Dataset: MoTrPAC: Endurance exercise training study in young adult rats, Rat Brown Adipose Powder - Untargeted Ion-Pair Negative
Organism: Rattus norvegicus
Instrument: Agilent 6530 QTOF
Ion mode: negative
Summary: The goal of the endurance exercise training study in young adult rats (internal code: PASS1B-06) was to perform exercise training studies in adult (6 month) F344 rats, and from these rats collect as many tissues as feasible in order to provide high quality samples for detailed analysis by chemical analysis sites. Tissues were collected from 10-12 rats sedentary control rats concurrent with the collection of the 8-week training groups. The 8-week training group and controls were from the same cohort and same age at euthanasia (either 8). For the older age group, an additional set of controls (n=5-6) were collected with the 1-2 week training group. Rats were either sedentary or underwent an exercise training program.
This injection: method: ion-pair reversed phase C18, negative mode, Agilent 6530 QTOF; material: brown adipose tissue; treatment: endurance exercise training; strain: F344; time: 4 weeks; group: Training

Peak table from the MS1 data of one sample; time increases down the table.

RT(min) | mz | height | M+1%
2.41 | 847.283 | 2.2e3 | -
2.41 | 288.180 | 2.2e3 | -
2.41 | 456.213 | 2.0e3 | -
2.41 | 842.373 | 2.0e3 | -
2.41 | 317.103 | 1.9e3 | -
2.41 | 767.277 | 1.9e3 | 69
2.41 | 841.262 | 1.9e3 | -
2.43 | 294.096 | 7.7e3 | -
2.43 | 529.176 | 6.4e3 | -
2.43 | 215.065 | 5.8e3 | -
2.43 | 100.934 | 5.5e3 | -
2.43 | 465.146 | 4.4e3 | -
2.43 | 110.025 | 4.1e3 | -
2.43 | 402.159 | 3.8e3 | -
2.43 | 547.150 | 3.3e3 | -
2.43 | 702.293 | 3.0e3 | -
2.43 | 308.046 | 3.0e3 | -
2.43 | 747.307 | 3.0e3 | -
2.43 | 599.142 | 2.9e3 | -
2.43 | 435.038 | 2.8e3 | -
2.43 | 567.191 | 2.8e3 | -
2.43 | 524.158 | 2.5e3 | -
2.43 | 523.059 | 2.4e3 | -
2.43 | 658.164 | 2.4e3 | -
2.43 | 487.089 | 2.0e3 | -
2.43 | 537.105 | 1.9e3 | -
2.43 | 717.098 | 1.8e3 | -
2.45 | 478.142 | 4.6e3 | -
2.45 | 625.203 | 3.5e3 | -
2.45 | 472.054 | 3.0e3 | -
2.45 | 446.067 | 2.9e3 | -
2.45 | 699.116 | 2.9e3 | -
2.45 | 499.068 | 2.7e3 | -
2.45 | 61.989 | 2.6e3 | -
2.45 | 572.099 | 2.5e3 | -
2.45 | 687.163 | 2.3e3 | -
2.45 | 432.073 | 2.1e3 | -
2.45 | 554.055 | 2.0e3 | -
2.45 | 368.077 | 1.9e3 | -
2.46 | 623.133 | 5.6e3 | -
